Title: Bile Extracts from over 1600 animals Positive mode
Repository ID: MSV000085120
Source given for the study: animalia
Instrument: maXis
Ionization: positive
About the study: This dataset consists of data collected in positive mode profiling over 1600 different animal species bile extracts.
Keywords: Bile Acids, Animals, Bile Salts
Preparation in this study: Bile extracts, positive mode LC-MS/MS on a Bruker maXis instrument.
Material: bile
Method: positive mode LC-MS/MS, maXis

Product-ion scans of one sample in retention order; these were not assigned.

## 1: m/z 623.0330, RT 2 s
623.0331 ... 92 / 558.0157 ... 35 / 541.0104 ... 12 / 540.0056 ... 100 / 478.9866 ... 7 /
477.9909 ... 43 / 475.9953 ... 26 / 457.9836 ... 6 / 455.9851 ... 19 / 415.9698 ... 14 /
413.9772 ... 14 / 393.9698 ... 25 / 353.9593 ... 5 / 351.9602 ... 10 / 331.9539 ... 16 /
329.9566 ... 5 / 289.9427 ... 7 / 125.9938 ... 6

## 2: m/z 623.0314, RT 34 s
623.0313 ... 98 / 558.0166 ... 38 / 541.0085 ... 16 / 540.0067 ... 100 / 478.9874 ... 5 /
477.9897 ... 43 / 475.9931 ... 26 / 457.9813 ... 6 / 455.9843 ... 19 / 415.9713 ... 14 /
413.9781 ... 17 / 393.9698 ... 24 / 373.9651 ... 6 / 353.9529 ... 6 / 351.9596 ... 11 /
331.9513 ... 14 / 291.9365 ... 6 / 289.9420 ... 7

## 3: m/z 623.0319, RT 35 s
623.0324 ... 92 / 558.0192 ... 33 / 541.0065 ... 11 / 540.0067 ... 100 / 478.9878 ... 8 /
477.9866 ... 36 / 475.9940 ... 25 / 457.9841 ... 7 / 455.9879 ... 22 / 415.9719 ... 14 /
413.9723 ... 15 / 393.9690 ... 31 / 351.9592 ... 10 / 333.9483 ... 6 / 331.9491 ... 11 /
329.9603 ... 7 / 290.9311 ... 6 / 289.9405 ... 6

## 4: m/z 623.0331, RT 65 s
623.0327 ... 98 / 558.0169 ... 36 / 541.0067 ... 12 / 540.0049 ... 100 / 478.9852 ... 7 /
477.9892 ... 44 / 475.9942 ... 22 / 457.9867 ... 8 / 455.9867 ... 22 / 415.9755 ... 16 /
413.9749 ... 17 / 395.9698 ... 6 / 393.9704 ... 28 / 353.9552 ... 6 / 351.9617 ... 9 /
331.9526 ... 12 / 289.9410 ... 8 / 287.9453 ... 5

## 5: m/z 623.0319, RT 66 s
623.0309 ... 97 / 559.0120 ... 5 / 558.0154 ... 32 / 541.0099 ... 11 / 540.0070 ... 100 /
478.9867 ... 5 / 477.9904 ... 39 / 475.9948 ... 26 / 457.9887 ... 7 / 455.9853 ... 19 /
415.9736 ... 15 / 413.9785 ... 15 / 393.9683 ... 21 / 353.9554 ... 5 / 351.9588 ... 9 /
331.9533 ... 14 / 329.9599 ... 5 / 289.9404 ... 8

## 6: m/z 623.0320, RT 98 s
623.0326 ... 91 / 558.0175 ... 38 / 541.0085 ... 16 / 540.0068 ... 100 / 478.9853 ... 5 /
477.9881 ... 42 / 475.9949 ... 27 / 457.9822 ... 7 / 455.9854 ... 23 / 415.9729 ... 17 /
413.9771 ... 15 / 393.9696 ... 27 / 351.9597 ... 10 / 331.9528 ... 12 / 329.9574 ... 7 /
291.9395 ... 7 / 289.9404 ... 6 / 269.9385 ... 6

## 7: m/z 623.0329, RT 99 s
623.0326 ... 97 / 558.0174 ... 35 / 541.0086 ... 12 / 540.0061 ... 100 / 478.9833 ... 6 /
477.9915 ... 41 / 475.9951 ... 28 / 457.9821 ... 8 / 455.9888 ... 21 / 415.9698 ... 12 /
413.9772 ... 17 / 395.9684 ... 5 / 393.9691 ... 22 / 353.9557 ... 7 / 351.9610 ... 10 /
331.9554 ... 14 / 289.9413 ... 7 / 287.9489 ... 5

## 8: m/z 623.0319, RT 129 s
623.0323 ... 93 / 558.0146 ... 36 / 541.0097 ... 14 / 540.0058 ... 100 / 478.9811 ... 7 /
477.9892 ... 40 / 475.9944 ... 30 / 457.9823 ... 7 / 455.9880 ... 23 / 415.9724 ... 16 /
413.9733 ... 16 / 395.9645 ... 6 / 393.9719 ... 25 / 351.9584 ... 8 / 333.9510 ... 6 /
331.9530 ... 11 / 329.9588 ... 5 / 289.9431 ... 7

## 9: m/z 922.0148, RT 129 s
922.0183 ... 100 / 791.0126 ... 2 / 790.0099 ... 4 / 677.9918 ... 2 / 675.3084 ... 2 /
596.9949 ... 1 / 350.8871 ... 1 / 301.1378 ... 2

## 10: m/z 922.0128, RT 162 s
922.0145 ... 100 / 789.9886 ... 7 / 351.0384 ... 1 / 302.0735 ... 8 / 301.1281 ... 2 /
301.0701 ... 40 / 104.1037 ... 1

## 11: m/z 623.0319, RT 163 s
623.0309 ... 86 / 558.0163 ... 30 / 541.0096 ... 12 / 540.0068 ... 100 / 478.9886 ... 7 /
477.9901 ... 34 / 475.9932 ... 22 / 457.9802 ... 6 / 455.9887 ... 21 / 415.9704 ... 14 /
413.9791 ... 17 / 393.9699 ... 25 / 373.9591 ... 5 / 353.9536 ... 6 / 351.9591 ... 10 /
331.9532 ... 12 / 289.9452 ... 9 / 269.9378 ... 5

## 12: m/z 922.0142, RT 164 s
922.0159 ... 100 / 849.1706 ... 1 / 789.9832 ... 4 / 708.7726 ... 1 / 677.9619 ... 2 /
647.0863 ... 1 / 579.5030 ... 1 / 551.6752 ... 1 / 303.0479 ... 1 / 302.0717 ... 4 /
301.1332 ... 2 / 301.0678 ... 14

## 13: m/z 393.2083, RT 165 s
393.2090 ... 100 / 371.0504 ... 3 / 361.1315 ... 3 / 300.1062 ... 8 / 257.1290 ... 5 /
254.0265 ... 3 / 246.0895 ... 3 / 240.0879 ... 9 / 230.1067 ... 4 / 217.0920 ... 5 /
216.0886 ... 10 / 208.0809 ... 3 / 182.1285 ... 3 / 151.0883 ... 3 / 149.0327 ... 5 /
147.1104 ... 3

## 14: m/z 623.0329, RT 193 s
623.0324 ... 84 / 558.0140 ... 31 / 541.0071 ... 10 / 540.0054 ... 100 / 478.9753 ... 5 /
477.9891 ... 37 / 475.9922 ... 26 / 457.9828 ... 9 / 455.9848 ... 18 / 415.9724 ... 13 /
413.9791 ... 14 / 393.9693 ... 24 / 353.9545 ... 5 / 351.9585 ... 8 / 331.9525 ... 13 /
290.9259 ... 5 / 289.9422 ... 9 / 125.9916 ... 5

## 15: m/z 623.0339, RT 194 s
623.0330 ... 93 / 558.0201 ... 35 / 541.0058 ... 14 / 540.0046 ... 100 / 478.9875 ... 6 /
477.9897 ... 45 / 475.9921 ... 22 / 457.9794 ... 9 / 455.9886 ... 22 / 415.9712 ... 15 /
413.9741 ... 17 / 393.9691 ... 26 / 351.9608 ... 9 / 331.9529 ... 14 / 329.9555 ... 5 /
289.9420 ... 8 / 287.9521 ... 6 / 269.9401 ... 6

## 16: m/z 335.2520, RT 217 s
283.1042 ... 10 / 273.1282 ... 6 / 257.1162 ... 8 / 256.1070 ... 14 / 255.1148 ... 100 /
242.0978 ... 7 / 241.0974 ... 27 / 240.0907 ... 18 / 238.0872 ... 10 / 228.1171 ... 11 /
227.1174 ... 17 / 227.0798 ... 8 / 226.0725 ... 6 / 213.0992 ... 12 / 212.1029 ... 9 /
197.0749 ... 7 / 186.0999 ... 6 / 183.0837 ... 7

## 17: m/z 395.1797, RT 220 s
285.1143 ... 6 / 260.2043 ... 6 / 257.0956 ... 6 / 214.0902 ... 6 / 212.1108 ... 6 /
211.1492 ... 6 / 198.0738 ... 14 / 194.0804 ... 56 / 180.0607 ... 9 / 166.0854 ... 100 /
164.0672 ... 6 / 153.0707 ... 7 / 152.0706 ... 46 / 151.0603 ... 11 / 149.1116 ... 7 /
140.0685 ... 6 / 133.0935 ... 6 / 124.0772 ... 8

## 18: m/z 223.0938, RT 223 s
207.0553 ... 17 / 179.0678 ... 10 / 179.0294 ... 8 / 165.0485 ... 9 / 163.0339 ... 25 /
154.0777 ... 10 / 153.0672 ... 9 / 151.0292 ... 13 / 149.0196 ... 9 / 144.0986 ... 6 /
142.0748 ... 7 / 141.0666 ... 10 / 141.0146 ... 8 / 129.0693 ... 13 / 128.0472 ... 6 /
127.0150 ... 10 / 125.0151 ... 100 / 124.9813 ... 8

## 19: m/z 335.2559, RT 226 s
284.1107 ... 12 / 283.1075 ... 32 / 256.1143 ... 22 / 255.1115 ... 100 / 242.1009 ... 22 /
241.0966 ... 93 / 241.0500 ... 6 / 240.0916 ... 21 / 229.0967 ... 6 / 227.1184 ... 26 /
227.0840 ... 9 / 226.0739 ... 22 / 214.1034 ... 5 / 213.1027 ... 19 / 212.0965 ... 17 /
210.0891 ... 10 / 199.0880 ... 6 / 198.0840 ... 6

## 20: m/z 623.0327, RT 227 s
623.0331 ... 86 / 558.0154 ... 31 / 541.0132 ... 13 / 540.0067 ... 100 / 478.9841 ... 6 /
477.9889 ... 39 / 475.9925 ... 22 / 457.9785 ... 6 / 455.9855 ... 19 / 415.9731 ... 15 /
413.9751 ... 17 / 393.9707 ... 24 / 373.9644 ... 5 / 351.9602 ... 11 / 331.9529 ... 12 /
290.9278 ... 5 / 289.9460 ... 7 / 269.9368 ... 5

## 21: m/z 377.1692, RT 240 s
315.1284 ... 11 / 287.1375 ... 37 / 284.1133 ... 8 / 283.1068 ... 27 / 268.0816 ... 9 /
267.1091 ... 13 / 255.1096 ... 33 / 253.0934 ... 8 / 241.0893 ... 15 / 240.0872 ... 12 /
226.1084 ... 9 / 225.1006 ... 32 / 224.0906 ... 100 / 212.1003 ... 8 / 178.0854 ... 18 /
166.0907 ... 9 / 165.0773 ... 13 / 164.0727 ... 92

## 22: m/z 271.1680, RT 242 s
254.1482 ... 13 / 253.1541 ... 58 / 213.1293 ... 25 / 211.1100 ... 22 / 198.0999 ... 21 /
197.0928 ... 35 / 183.0777 ... 20 / 171.0790 ... 16 / 160.0855 ... 20 / 159.0817 ... 93 /
157.0639 ... 75 / 151.1145 ... 18 / 147.0804 ... 13 / 145.0658 ... 24 / 144.0597 ... 14 /
133.0655 ... 100 / 121.0674 ... 15 / 107.0498 ... 75

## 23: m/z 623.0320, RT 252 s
623.0314 ... 100 / 558.0160 ... 33 / 541.0117 ... 13 / 540.0066 ... 97 / 478.9789 ... 5 /
477.9902 ... 40 / 475.9945 ... 22 / 457.9848 ... 7 / 455.9887 ... 21 / 415.9712 ... 15 /
413.9757 ... 13 / 395.9660 ... 5 / 393.9703 ... 22 / 373.9661 ... 5 / 353.9557 ... 5 /
351.9592 ... 9 / 331.9533 ... 13 / 289.9420 ... 7

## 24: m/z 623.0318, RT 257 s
623.0318 ... 100 / 559.0178 ... 5 / 558.0159 ... 34 / 541.0089 ... 12 / 540.0058 ... 97 /
478.9839 ... 5 / 477.9891 ... 42 / 475.9938 ... 24 / 457.9832 ... 8 / 455.9878 ... 20 /
415.9741 ... 15 / 413.9756 ... 13 / 393.9691 ... 21 / 373.9638 ... 6 / 353.9575 ... 6 /
351.9596 ... 9 / 331.9544 ... 11 / 289.9435 ... 8

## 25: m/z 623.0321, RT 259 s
623.0320 ... 100 / 558.0178 ... 36 / 541.0059 ... 11 / 540.0067 ... 98 / 478.9873 ... 6 /
477.9880 ... 39 / 475.9931 ... 23 / 457.9852 ... 6 / 455.9875 ... 18 / 415.9724 ... 17 /
413.9761 ... 16 / 393.9697 ... 21 / 353.9530 ... 5 / 351.9609 ... 11 / 331.9529 ... 12 /
291.9409 ... 5 / 290.9265 ... 5 / 289.9431 ... 8

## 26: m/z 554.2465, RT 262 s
554.2503 ... 100 / 552.2381 ... 8 / 551.3901 ... 8 / 536.2342 ... 15 / 518.2172 ... 7 /
484.2382 ... 5 / 447.2222 ... 4 / 363.1475 ... 4 / 285.1274 ... 4 / 281.0808 ... 5 /
226.0731 ... 6 / 201.1618 ... 4 / 184.0718 ... 17 / 180.0653 ... 6 / 177.1308 ... 5 /
163.1104 ... 7 / 148.0015 ... 8 / 102.0899 ... 4

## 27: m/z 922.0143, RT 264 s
922.0060 ... 100 / 488.2872 ... 11 / 466.3128 ... 4 / 466.2655 ... 3 / 453.2594 ... 4 /
447.3013 ... 3 / 446.2682 ... 4 / 446.1671 ... 3 / 431.2848 ... 5 / 430.2935 ... 23 /
429.2748 ... 4 / 428.2746 ... 4 / 412.2863 ... 9 / 412.2528 ... 4 / 355.2556 ... 3 /
338.2119 ... 2 / 337.2488 ... 3 / 227.1835 ... 2

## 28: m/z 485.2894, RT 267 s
468.2301 ... 18 / 464.2883 ... 19 / 432.2836 ... 17 / 431.2843 ... 43 / 430.2945 ... 98 /
413.2838 ... 36 / 412.2794 ... 86 / 356.2634 ... 17 / 355.2620 ... 62 / 338.2484 ... 26 /
337.2477 ... 100 / 319.2452 ... 34 / 199.1441 ... 23 / 185.1292 ... 14 / 173.1336 ... 17 /
161.1336 ... 21 / 159.1169 ... 31 / 158.0790 ... 20

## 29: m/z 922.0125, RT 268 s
922.0153 ... 100 / 766.0210 ... 2 / 677.9939 ... 3 / 512.2921 ... 3 / 510.2849 ... 4 /
488.2961 ... 9 / 486.2646 ... 3 / 444.2690 ... 3 / 432.2949 ... 3 / 431.2641 ... 3 /
430.2949 ... 4 / 413.2671 ... 2 / 412.2858 ... 2 / 306.1922 ... 2 / 301.0047 ... 3 /
231.1792 ... 2 / 201.1751 ... 4 / 201.1308 ... 2

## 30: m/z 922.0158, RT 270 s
922.0118 ... 100 / 789.9985 ... 4 / 677.9940 ... 3 / 662.1344 ... 2 / 544.2538 ... 3 /
510.2681 ... 5 / 489.2830 ... 3 / 488.2977 ... 9 / 472.2994 ... 3 / 471.2892 ... 6 /
470.2728 ... 13 / 449.2862 ... 3 / 431.2901 ... 4 / 430.2939 ... 6 / 412.2775 ... 7 /
317.1888 ... 2 / 298.0443 ... 2 / 123.1167 ... 2
